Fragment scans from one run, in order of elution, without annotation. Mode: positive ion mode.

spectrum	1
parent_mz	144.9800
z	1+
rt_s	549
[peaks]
peak_mz: 121.966 I: 999,
peak_mz: 62.929 I: 204,
peak_mz: 103.955 I: 142,
peak_mz: 144.982 I: 42,
peak_mz: 120.965 I: 26

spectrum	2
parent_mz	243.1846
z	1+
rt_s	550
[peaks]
peak_mz: 243.185 I: 999,
peak_mz: 184.889 I: 64

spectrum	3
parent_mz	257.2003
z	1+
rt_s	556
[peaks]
peak_mz: 257.202 I: 999,
peak_mz: 193.231 I: 65,
peak_mz: 86.047 I: 65

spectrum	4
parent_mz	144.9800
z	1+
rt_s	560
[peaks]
peak_mz: 121.966 I: 999,
peak_mz: 62.929 I: 191,
peak_mz: 103.955 I: 126,
peak_mz: 144.982 I: 41

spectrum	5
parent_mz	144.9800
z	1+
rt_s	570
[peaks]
peak_mz: 121.966 I: 999,
peak_mz: 62.929 I: 179,
peak_mz: 103.955 I: 127,
peak_mz: 144.982 I: 41,
peak_mz: 120.965 I: 22

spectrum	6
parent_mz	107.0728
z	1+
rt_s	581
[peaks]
peak_mz: 107.073 I: 999,
peak_mz: 79.054 I: 109,
peak_mz: 57.971 I: 89

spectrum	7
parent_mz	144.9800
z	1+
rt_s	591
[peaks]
peak_mz: 121.966 I: 999,
peak_mz: 62.929 I: 191,
peak_mz: 103.955 I: 147,
peak_mz: 144.982 I: 52

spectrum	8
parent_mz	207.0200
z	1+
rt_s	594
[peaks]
peak_mz: 115.964 I: 999,
peak_mz: 133.974 I: 240,
peak_mz: 184.001 I: 108,
peak_mz: 165.991 I: 35,
peak_mz: 156.991 I: 31,
peak_mz: 116.972 I: 20

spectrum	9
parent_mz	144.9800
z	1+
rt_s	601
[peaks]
peak_mz: 121.966 I: 999,
peak_mz: 62.929 I: 183,
peak_mz: 103.955 I: 114,
peak_mz: 144.982 I: 34

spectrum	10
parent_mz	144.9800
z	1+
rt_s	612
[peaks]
peak_mz: 121.966 I: 999,
peak_mz: 62.929 I: 181,
peak_mz: 103.955 I: 128,
peak_mz: 144.982 I: 44

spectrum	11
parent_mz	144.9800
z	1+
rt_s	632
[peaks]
peak_mz: 121.966 I: 999,
peak_mz: 62.929 I: 186,
peak_mz: 103.955 I: 122,
peak_mz: 144.982 I: 46

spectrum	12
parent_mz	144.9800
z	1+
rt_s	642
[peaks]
peak_mz: 121.966 I: 999,
peak_mz: 62.929 I: 211,
peak_mz: 103.955 I: 119,
peak_mz: 144.982 I: 21

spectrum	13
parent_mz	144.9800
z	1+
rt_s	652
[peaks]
peak_mz: 121.966 I: 999,
peak_mz: 62.929 I: 224,
peak_mz: 103.955 I: 103,
peak_mz: 144.982 I: 27

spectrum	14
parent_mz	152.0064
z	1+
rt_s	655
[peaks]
peak_mz: 88.004 I: 999,
peak_mz: 97.009 I: 326,
peak_mz: 89.002 I: 146,
peak_mz: 72.007 I: 144

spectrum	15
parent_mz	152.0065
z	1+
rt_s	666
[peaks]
peak_mz: 88.004 I: 999,
peak_mz: 97.009 I: 438,
peak_mz: 89.002 I: 219,
peak_mz: 111.019 I: 192,
peak_mz: 115.964 I: 181,
peak_mz: 133.975 I: 137,
peak_mz: 100.014 I: 124

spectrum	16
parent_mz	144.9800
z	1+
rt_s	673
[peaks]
peak_mz: 121.966 I: 999,
peak_mz: 62.929 I: 206,
peak_mz: 103.955 I: 165,
peak_mz: 144.982 I: 42,
peak_mz: 120.965 I: 27

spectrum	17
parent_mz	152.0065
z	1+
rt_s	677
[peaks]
peak_mz: 88.004 I: 999,
peak_mz: 97.010 I: 299,
peak_mz: 115.964 I: 179,
peak_mz: 89.002 I: 174,
peak_mz: 111.020 I: 162,
peak_mz: 61.938 I: 93

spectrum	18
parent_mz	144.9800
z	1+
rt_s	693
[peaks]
peak_mz: 121.966 I: 999,
peak_mz: 62.929 I: 251,
peak_mz: 103.955 I: 134,
peak_mz: 144.982 I: 26

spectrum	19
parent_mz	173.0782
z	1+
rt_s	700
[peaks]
peak_mz: 173.078 I: 999,
peak_mz: 118.967 I: 39

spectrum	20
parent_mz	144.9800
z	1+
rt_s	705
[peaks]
peak_mz: 121.966 I: 999,
peak_mz: 62.929 I: 200,
peak_mz: 103.955 I: 146,
peak_mz: 144.982 I: 33

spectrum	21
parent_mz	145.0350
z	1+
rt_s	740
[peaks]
peak_mz: 122.019 I: 999,
peak_mz: 121.966 I: 225,
peak_mz: 84.960 I: 102,
peak_mz: 97.007 I: 72,
peak_mz: 62.929 I: 40,
peak_mz: 104.008 I: 39,
peak_mz: 126.955 I: 29,
peak_mz: 103.955 I: 25,
peak_mz: 78.997 I: 21

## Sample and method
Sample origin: Rattus norvegicus
Mass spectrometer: Q Exactive
Extract: 50% MeOH
Setting: site MI
Material: cecum
Method: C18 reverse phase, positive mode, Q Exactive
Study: CMI - SEED - Cecum Metabolomics
MassIVE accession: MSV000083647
